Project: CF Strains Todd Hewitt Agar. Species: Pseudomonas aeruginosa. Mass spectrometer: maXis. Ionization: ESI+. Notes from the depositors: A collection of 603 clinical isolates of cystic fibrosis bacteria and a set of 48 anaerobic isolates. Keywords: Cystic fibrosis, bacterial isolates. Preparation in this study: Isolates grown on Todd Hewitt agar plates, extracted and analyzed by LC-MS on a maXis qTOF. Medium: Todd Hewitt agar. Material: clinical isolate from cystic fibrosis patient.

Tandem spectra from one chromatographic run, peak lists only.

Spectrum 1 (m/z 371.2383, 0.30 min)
mass int
85.085 78
98.063 129
110.072 160
112.093 88
118.085 813
125.070 189
148.080 79
151.051 87
162.050 80
167.114 93
191.076 460
192.022 166
194.021 124
194.129 226
195.112 999
196.117 149
209.084 82
227.047 135
237.128 85
241.075 109
254.158 950
255.165 109

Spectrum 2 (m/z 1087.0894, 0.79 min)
mass int
120.083 53
131.043 53
166.086 170
285.179 63
562.593 54
625.286 67
922.010 999
923.025 366
924.017 68
925.022 59
972.714 60
1068.217 56

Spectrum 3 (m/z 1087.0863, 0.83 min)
mass int
166.087 199
167.088 91
219.136 42
220.143 50
329.187 46
389.174 50
922.009 999
923.012 312
924.011 94

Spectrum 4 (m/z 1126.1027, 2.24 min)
mass int
146.060 64
158.075 68
188.069 662
188.109 120
205.096 999
206.096 112
232.132 80
327.091 77
369.178 67
409.177 88
410.168 79
431.246 108
451.188 61
502.225 69
522.137 64
596.646 65
655.238 77
689.055 72
813.184 65
922.010 231
923.016 85
1003.740 68

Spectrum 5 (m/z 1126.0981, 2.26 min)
mass int
118.067 89
160.083 68
188.070 514
188.112 80
189.074 82
203.051 135
205.097 999
206.099 194
215.140 61
279.140 62
340.144 61
357.219 60
410.256 68
473.153 72
513.402 64
571.677 79
583.324 62
671.623 73
846.772 72
921.997 153
923.005 84
1006.223 66

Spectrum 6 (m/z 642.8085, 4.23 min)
mass int
211.142 210
226.116 160
227.100 239
229.153 248
230.115 336
235.143 134
244.128 860
245.130 227
277.152 171
305.149 145
325.184 195
344.180 999
345.180 159
377.179 224
378.182 149
380.170 170
409.281 170
431.223 176
440.250 222
521.305 173
583.321 364
584.328 189

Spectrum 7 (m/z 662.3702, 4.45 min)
mass int
116.068 277
181.104 186
201.125 220
211.145 260
229.152 580
229.191 186
230.113 233
244.129 495
245.110 999
246.117 284
277.073 196
297.200 206
326.205 179
341.175 362
342.193 196
383.224 247
427.265 215
463.285 186
472.280 189
497.736 206
583.319 179
594.321 272

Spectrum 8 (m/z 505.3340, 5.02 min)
mass int
128.965 105
140.076 70
171.006 77
183.149 73
186.001 104
224.884 88
266.122 86
305.170 70
333.156 75
343.224 75
344.263 77
352.149 70
359.246 104
365.137 83
381.048 90
391.208 74
403.939 71
404.163 101
431.883 73
475.726 118
493.143 77
505.335 999

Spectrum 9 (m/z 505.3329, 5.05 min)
mass int
130.071 135
131.002 309
185.042 151
217.145 131
226.240 156
245.981 128
262.998 147
266.155 149
274.159 151
298.907 176
307.118 133
308.154 128
310.359 158
331.214 126
333.951 158
363.198 128
397.021 126
423.345 131
429.111 133
469.313 126
502.248 135
505.332 999

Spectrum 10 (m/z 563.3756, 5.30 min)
mass int
62.012 147
131.976 158
202.117 131
206.024 102
223.185 141
233.160 125
238.951 112
249.768 129
257.958 125
273.163 152
308.946 133
321.133 104
332.122 108
338.211 102
343.043 131
345.156 106
352.903 152
358.986 106
390.194 147
431.049 106
483.811 154
563.378 999

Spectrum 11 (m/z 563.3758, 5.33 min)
mass int
172.149 94
177.090 109
189.164 102
195.111 100
203.107 98
229.153 88
230.005 127
238.144 100
240.043 100
245.146 100
248.146 109
269.000 86
312.180 96
324.981 105
336.977 98
348.741 121
360.710 130
374.953 90
385.223 117
428.012 90
555.337 128
563.376 999

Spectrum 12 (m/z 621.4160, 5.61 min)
mass int
96.045 127
132.985 125
159.101 127
181.104 138
186.994 119
206.970 131
255.200 127
271.048 140
288.067 121
289.902 129
303.152 148
322.977 150
364.757 131
368.186 123
414.499 131
416.947 131
455.862 131
477.978 123
495.999 125
564.140 134
578.695 123
621.416 999

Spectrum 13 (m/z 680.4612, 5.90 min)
mass int
90.970 192
131.003 217
146.101 176
215.105 126
218.118 189
322.088 166
323.081 189
474.001 123
477.249 198
485.899 144
514.763 132
522.846 160
543.320 176
551.305 132
551.548 123
554.484 138
585.285 144
585.342 126
593.504 166
656.975 138
677.255 126
680.460 999

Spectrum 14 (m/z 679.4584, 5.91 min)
mass int
115.041 96
117.092 84
160.987 102
172.081 110
176.070 102
234.985 133
260.198 88
376.298 100
381.261 90
383.224 114
402.211 94
418.007 110
419.053 98
448.852 118
455.323 108
468.125 96
483.090 116
499.121 110
505.117 112
566.944 92
593.528 96
679.458 999

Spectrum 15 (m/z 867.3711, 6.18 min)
mass int
177.116 25
234.903 28
276.885 24
360.385 29
386.801 41
386.926 25
387.235 43
437.195 86
437.228 25
451.831 25
452.080 45
453.166 999
454.168 287
455.168 122
456.167 33
457.192 25
612.906 26
678.120 26
703.992 26
750.999 26
764.075 26
862.995 27

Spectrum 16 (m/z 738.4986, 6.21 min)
mass int
101.069 155
151.017 226
167.025 158
247.119 197
267.170 171
298.686 151
322.284 168
329.201 232
331.984 184
343.993 155
383.223 184
437.193 496
438.191 290
456.919 158
497.886 180
536.709 216
544.321 229
591.872 190
621.225 151
696.117 155
735.821 151
738.499 999

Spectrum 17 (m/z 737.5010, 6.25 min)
mass int
99.984 153
113.109 131
123.111 141
181.099 129
181.131 167
215.137 117
218.148 124
270.874 117
318.169 131
437.185 148
443.959 122
499.005 122
530.648 131
565.133 153
570.186 112
611.081 153
629.010 129
657.050 108
675.234 129
694.965 120
695.007 146
737.499 999

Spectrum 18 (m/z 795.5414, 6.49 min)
mass int
117.090 100
137.104 103
169.098 94
176.131 63
235.183 109
295.151 78
338.924 73
349.197 64
388.276 66
483.260 67
528.000 83
541.047 91
557.104 84
585.131 64
607.881 80
611.946 84
616.405 103
645.156 67
670.042 95
689.045 81
695.400 89
795.538 999

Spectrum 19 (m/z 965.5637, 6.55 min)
mass int
162.048 33
321.375 27
323.158 31
335.150 31
336.156 33
346.835 33
381.440 32
401.693 32
408.897 28
409.190 999
410.192 198
411.201 62
413.167 51
413.197 73
507.053 26
595.337 122
596.342 60
597.336 48
687.372 97
687.991 27
688.395 33
689.393 34

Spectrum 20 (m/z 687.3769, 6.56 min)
mass int
123.873 55
223.052 54
296.057 61
314.047 64
317.142 119
318.142 56
327.901 58
332.108 60
335.152 306
336.150 87
353.164 231
354.163 68
360.087 56
409.188 999
410.192 365
411.187 113
413.257 54
413.666 57
461.247 58
484.213 55
595.341 110
661.374 60

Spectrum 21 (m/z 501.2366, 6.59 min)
mass int
107.087 132
116.064 102
142.966 146
157.089 112
166.974 132
222.888 128
258.230 108
276.022 108
317.139 138
318.142 174
335.151 999
336.151 152
351.344 120
353.162 189
354.163 142
385.137 102
395.296 110
405.027 124
409.188 568
410.193 215
415.131 120
440.155 124

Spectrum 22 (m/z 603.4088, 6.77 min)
mass int
120.089 123
140.066 118
176.065 100
184.070 147
187.032 155
209.095 116
210.122 118
235.186 106
238.101 133
281.165 104
289.804 104
295.230 104
310.307 118
317.145 129
322.856 106
349.747 108
384.763 114
400.869 102
437.216 114
453.887 112
525.650 131
603.405 999

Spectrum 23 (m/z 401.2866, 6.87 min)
mass int
80.950 100
112.046 142
118.084 131
123.045 174
174.875 80
186.084 88
192.884 70
202.951 82
220.972 144
231.016 86
233.190 84
234.002 80
240.990 94
256.861 111
262.969 98
269.101 86
270.063 115
297.297 76
347.212 72
368.205 98
399.308 86
401.284 999

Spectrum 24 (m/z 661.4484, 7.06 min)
mass int
120.078 140
233.160 128
259.208 126
276.171 126
283.975 121
378.893 157
383.166 142
389.197 116
396.206 142
431.883 116
463.033 138
469.321 133
495.267 237
496.256 128
512.349 119
521.828 130
524.156 121
544.196 161
551.343 211
571.568 195
607.404 128
661.449 999

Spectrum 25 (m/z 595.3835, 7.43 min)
mass int
90.053 119
127.038 143
130.108 164
140.074 159
239.126 150
301.137 463
302.177 145
315.162 122
315.233 129
319.224 999
319.276 190
320.225 269
353.128 133
371.125 124
371.191 157
420.992 133
428.288 178
449.059 133
449.316 126
473.219 185
503.416 140
595.381 393

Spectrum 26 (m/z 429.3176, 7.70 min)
mass int
111.084 81
139.000 87
158.087 85
164.921 90
169.090 82
175.104 89
182.053 70
197.012 96
197.126 81
213.008 74
218.903 74
238.847 68
282.885 74
313.294 103
324.335 109
333.094 66
337.035 104
343.135 87
357.230 96
371.148 82
392.145 109
429.318 999

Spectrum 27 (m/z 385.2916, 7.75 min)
mass int
85.028 81
101.057 52
109.098 61
130.948 48
137.127 76
170.092 72
209.118 69
211.918 56
268.938 55
271.146 44
286.154 42
324.000 45
324.268 51
324.326 504
325.325 227
326.341 45
327.135 46
342.841 63
365.217 52
373.880 63
383.287 55
385.291 999

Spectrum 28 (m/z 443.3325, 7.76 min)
mass int
83.085 125
128.956 94
165.093 223
176.070 102
178.020 88
181.117 225
208.150 106
219.945 100
247.098 98
266.898 88
277.031 106
278.933 90
283.272 90
285.193 104
287.797 116
300.290 84
310.913 92
323.159 90
340.236 114
340.320 86
385.165 104
443.331 999

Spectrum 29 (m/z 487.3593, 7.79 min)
mass int
107.081 105
130.157 127
136.054 132
141.120 161
157.106 151
175.032 161
204.060 159
211.091 164
211.112 130
267.070 127
268.866 149
284.931 156
295.261 139
316.865 112
340.148 134
344.215 151
351.903 110
377.143 120
394.431 137
461.273 120
485.321 127
487.355 999

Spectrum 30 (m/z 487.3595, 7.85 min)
mass int
149.059 100
181.091 66
189.123 64
199.110 61
211.201 118
221.082 84
227.144 90
238.220 75
245.844 76
250.875 67
256.116 94
257.266 70
284.270 128
290.215 66
306.940 70
316.087 64
319.201 85
325.207 63
335.846 64
430.389 78
484.393 66
487.360 999

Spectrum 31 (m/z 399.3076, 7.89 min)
mass int
75.893 113
86.098 79
130.998 165
169.087 72
211.057 140
211.933 127
226.141 99
229.156 108
230.989 140
255.229 90
256.266 127
258.847 140
281.172 99
297.324 113
311.106 86
315.186 151
345.282 77
348.110 102
355.174 106
394.980 86
397.231 99
399.308 999

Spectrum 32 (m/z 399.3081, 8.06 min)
mass int
100.074 192
139.078 158
167.996 129
212.092 103
220.123 135
230.240 82
237.148 129
245.062 118
246.855 84
254.285 95
269.036 150
285.103 107
286.117 82
295.189 72
296.287 74
352.777 95
366.407 209
382.311 72
388.826 86
397.231 126
397.295 86
399.307 999

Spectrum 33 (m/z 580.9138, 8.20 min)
mass int
105.032 549
107.968 524
112.891 540
117.091 909
140.074 549
157.097 639
186.136 557
215.143 590
233.179 467
237.148 688
244.163 590
273.185 745
284.029 999
349.770 491
389.246 729
390.252 712
447.290 631
453.138 500
505.338 524
561.357 532
563.379 598
564.420 524

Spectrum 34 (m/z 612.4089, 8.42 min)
mass int
105.036 103
182.899 103
186.124 123
215.163 107
230.243 125
233.176 111
249.903 111
268.961 115
288.202 144
306.888 117
326.165 103
356.141 107
368.198 111
389.253 131
447.289 115
506.807 105
555.369 148
561.467 115
581.013 105
605.424 166
609.342 115
612.405 999

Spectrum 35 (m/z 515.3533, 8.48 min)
mass int
81.070 182
104.105 106
141.056 111
151.071 126
163.156 100
164.805 178
179.103 117
195.066 145
199.129 158
231.808 147
231.999 102
233.072 108
283.255 117
285.189 117
307.105 115
307.131 102
345.215 113
345.243 102
391.184 124
405.226 126
454.347 124
515.353 999

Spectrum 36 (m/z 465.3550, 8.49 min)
mass int
96.089 121
102.088 103
108.116 146
123.080 94
163.108 92
199.126 115
219.088 109
253.156 101
281.955 92
283.048 88
295.011 86
311.084 88
311.289 86
319.208 86
331.032 88
350.926 107
353.234 187
368.353 168
369.361 100
410.260 92
421.269 98
465.355 999

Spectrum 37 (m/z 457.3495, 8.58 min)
mass int
90.049 87
109.100 112
131.000 130
137.132 74
170.108 78
183.138 107
203.059 94
211.135 110
223.893 101
236.117 80
245.149 94
295.224 71
311.197 74
360.246 71
360.888 85
371.152 74
372.168 69
377.213 65
407.347 100
422.303 78
448.171 114
457.349 999

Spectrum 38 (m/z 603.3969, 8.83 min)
mass int
223.138 141
225.063 126
279.251 145
301.728 154
325.209 175
335.267 121
336.191 154
353.198 126
361.203 228
363.206 121
389.193 134
390.237 139
409.268 154
431.246 228
491.280 160
492.263 126
509.213 121
521.392 195
542.340 160
543.372 204
565.619 160
603.394 999

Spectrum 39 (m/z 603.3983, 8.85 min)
mass int
185.082 141
223.142 232
237.104 128
241.156 163
252.122 128
252.148 137
273.113 147
274.116 137
279.206 147
300.793 132
301.189 182
302.166 145
325.213 167
334.139 128
419.297 130
431.251 202
437.354 132
465.320 152
521.391 592
543.376 295
547.326 141
603.398 999

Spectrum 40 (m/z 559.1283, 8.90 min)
mass int
109.100 124
134.092 150
163.126 122
166.094 115
184.882 183
203.096 122
282.056 110
283.262 119
302.215 141
323.202 113
336.995 115
356.067 110
357.070 236
357.147 122
359.084 124
367.248 130
425.232 122
517.839 155
543.005 122
556.315 122
557.308 179
559.127 999

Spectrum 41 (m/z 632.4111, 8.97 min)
mass int
179.116 90
222.157 81
301.213 223
308.142 114
378.197 80
408.158 79
460.264 373
463.232 108
476.254 81
506.339 85
517.294 95
518.301 90
520.287 316
521.292 79
523.255 93
569.407 89
572.388 321
573.406 181
576.392 79
629.414 145
630.407 280
632.411 999

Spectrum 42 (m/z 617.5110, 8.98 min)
mass int
115.036 118
165.871 135
169.051 125
177.121 123
185.884 114
228.081 163
251.085 114
252.158 131
282.139 135
313.283 139
333.166 127
342.163 121
396.270 114
425.277 116
429.127 116
452.295 121
506.264 157
510.258 149
558.367 184
562.206 114
615.578 282
617.508 999

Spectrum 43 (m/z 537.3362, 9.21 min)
mass int
48.073 108
84.912 123
135.000 106
167.064 106
190.116 110
195.067 112
203.061 105
208.131 114
212.059 117
212.932 124
213.077 144
236.131 233
237.140 182
254.136 133
256.259 171
282.235 112
282.284 222
423.190 108
425.211 151
475.302 126
535.316 186
537.336 999

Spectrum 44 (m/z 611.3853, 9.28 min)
mass int
87.049 241
127.149 103
158.966 107
175.032 110
200.118 103
203.124 233
251.202 105
253.106 116
263.130 103
315.271 134
320.221 114
357.181 114
365.224 123
468.232 123
468.305 110
474.698 125
476.858 107
578.270 105
595.472 121
604.812 114
609.404 112
611.389 999

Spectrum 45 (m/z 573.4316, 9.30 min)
mass int
97.101 136
129.053 144
172.039 122
185.888 114
193.122 112
229.978 106
273.100 116
305.097 150
325.160 106
376.236 106
385.270 112
400.240 138
402.219 102
406.344 118
408.238 108
461.290 199
513.420 112
514.259 100
534.566 104
558.273 102
570.310 104
573.435 999

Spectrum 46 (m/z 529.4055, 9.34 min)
mass int
83.085 112
137.059 93
154.086 91
159.116 101
182.896 102
185.079 148
193.050 91
211.059 203
212.216 97
226.105 86
226.955 93
267.121 88
282.777 112
289.104 86
361.223 104
401.083 88
415.325 99
420.291 104
486.302 90
527.292 128
527.369 113
529.406 999

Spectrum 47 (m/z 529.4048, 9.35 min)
mass int
91.054 90
153.115 102
171.791 100
175.032 92
184.880 85
185.081 455
186.079 196
188.230 95
193.047 149
212.057 93
213.069 93
215.110 100
236.991 85
269.149 92
354.103 87
368.254 149
464.189 88
473.352 87
497.244 87
512.614 109
527.515 106
529.407 999

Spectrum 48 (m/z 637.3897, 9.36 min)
mass int
107.965 163
155.950 159
184.882 135
193.111 128
207.107 135
211.096 999
233.087 126
233.172 145
240.231 145
248.168 126
261.141 143
261.980 126
277.096 128
292.149 167
353.125 185
510.308 150
525.267 130
576.370 128
577.367 187
635.376 178
635.530 128
637.385 797

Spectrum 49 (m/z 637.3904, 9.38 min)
mass int
79.055 150
93.072 164
119.095 178
152.153 176
152.985 145
162.905 142
175.111 152
197.078 145
209.075 233
211.096 999
235.095 154
251.088 183
269.099 225
270.979 176
271.113 349
486.592 166
525.344 152
576.376 275
577.453 159
633.426 154
635.375 484
637.395 866

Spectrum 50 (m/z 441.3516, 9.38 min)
mass int
134.996 84
183.062 84
221.040 110
238.024 87
240.894 84
242.275 82
245.136 124
262.164 94
277.216 96
279.059 125
286.847 96
297.180 90
316.953 130
327.235 92
385.161 82
387.799 90
399.230 85
407.322 82
438.497 92
439.184 94
439.317 101
441.353 999

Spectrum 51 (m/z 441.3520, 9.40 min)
mass int
100.032 95
166.802 68
167.036 45
169.147 58
177.055 59
180.174 51
201.078 117
214.251 68
229.152 59
257.189 81
331.101 68
331.206 52
353.217 54
367.675 55
371.182 64
395.284 65
399.206 68
401.292 54
438.502 56
439.346 48
439.513 78
441.351 999

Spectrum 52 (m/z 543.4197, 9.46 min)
mass int
131.152 148
134.087 160
135.053 148
139.076 405
156.064 358
162.066 167
165.052 277
167.068 358
183.062 279
183.094 286
184.053 155
185.078 453
196.128 186
212.164 157
239.058 143
258.135 167
264.124 157
283.158 157
371.261 348
432.225 181
501.383 148
543.421 999

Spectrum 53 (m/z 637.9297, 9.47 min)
mass int
87.042 676
157.101 363
170.123 460
203.123 999
206.133 369
229.144 420
261.163 607
262.185 380
271.151 437
341.197 426
342.745 363
368.296 409
384.774 403
416.817 358
424.732 409
436.273 346
499.369 352
573.374 352
635.374 653
635.405 443
636.159 386
636.385 743

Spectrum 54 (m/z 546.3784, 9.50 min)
mass int
135.077 84
137.061 73
163.076 65
165.092 87
167.072 87
168.094 70
183.064 219
185.081 102
219.109 67
225.071 85
243.080 70
376.182 69
432.238 133
434.247 271
435.251 140
437.216 115
463.198 69
489.322 99
543.417 102
544.357 146
544.421 119
546.378 999

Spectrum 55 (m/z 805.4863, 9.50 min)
mass int
103.041 168
139.089 151
147.078 153
150.056 158
166.128 163
219.179 153
261.177 153
278.226 151
342.160 163
370.666 149
378.183 228
415.172 668
416.178 182
471.239 386
472.240 304
501.304 170
527.296 999
528.303 297
584.376 146
676.339 160
731.408 182
803.441 146

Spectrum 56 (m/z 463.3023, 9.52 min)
mass int
107.966 144
129.847 122
141.052 163
158.057 131
172.998 152
217.919 142
219.203 131
239.105 150
264.274 133
270.250 185
271.192 218
291.149 139
351.175 400
353.196 294
354.346 120
389.206 185
390.254 144
397.259 128
404.279 144
418.288 125
461.376 152
463.301 999

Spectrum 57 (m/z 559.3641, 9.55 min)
mass int
115.964 662
146.922 782
184.883 695
192.129 684
193.133 706
197.077 684
213.078 608
220.217 662
239.059 728
241.110 684
242.068 999
266.216 662
305.233 695
324.319 597
339.210 662
359.209 782
413.299 619
419.338 717
428.272 695
503.329 814
504.345 728
515.843 706

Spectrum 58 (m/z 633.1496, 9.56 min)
mass int
124.046 304
205.121 369
238.128 199
248.128 220
266.138 301
266.998 214
284.150 233
287.012 306
293.173 999
300.071 238
308.147 188
321.197 267
357.070 269
360.034 241
461.267 191
491.331 235
520.282 235
572.401 233
573.387 220
576.368 345
631.395 398
633.151 761

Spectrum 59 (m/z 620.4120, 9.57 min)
mass int
133.088 436
155.987 145
166.086 170
167.084 165
177.106 138
188.104 310
210.139 140
218.107 167
293.242 190
317.251 149
354.264 156
377.218 145
397.299 151
481.270 140
523.283 158
530.355 145
617.410 188
617.459 194
617.505 549
618.458 163
618.508 273
620.411 999

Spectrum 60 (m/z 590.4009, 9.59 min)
mass int
133.088 136
154.079 151
211.091 129
239.105 129
242.853 145
278.176 127
279.175 149
310.311 215
312.250 131
321.159 151
327.325 136
332.173 140
366.144 176
407.242 138
443.323 129
449.215 142
459.281 136
478.276 228
479.278 176
587.535 242
588.888 136
590.399 999
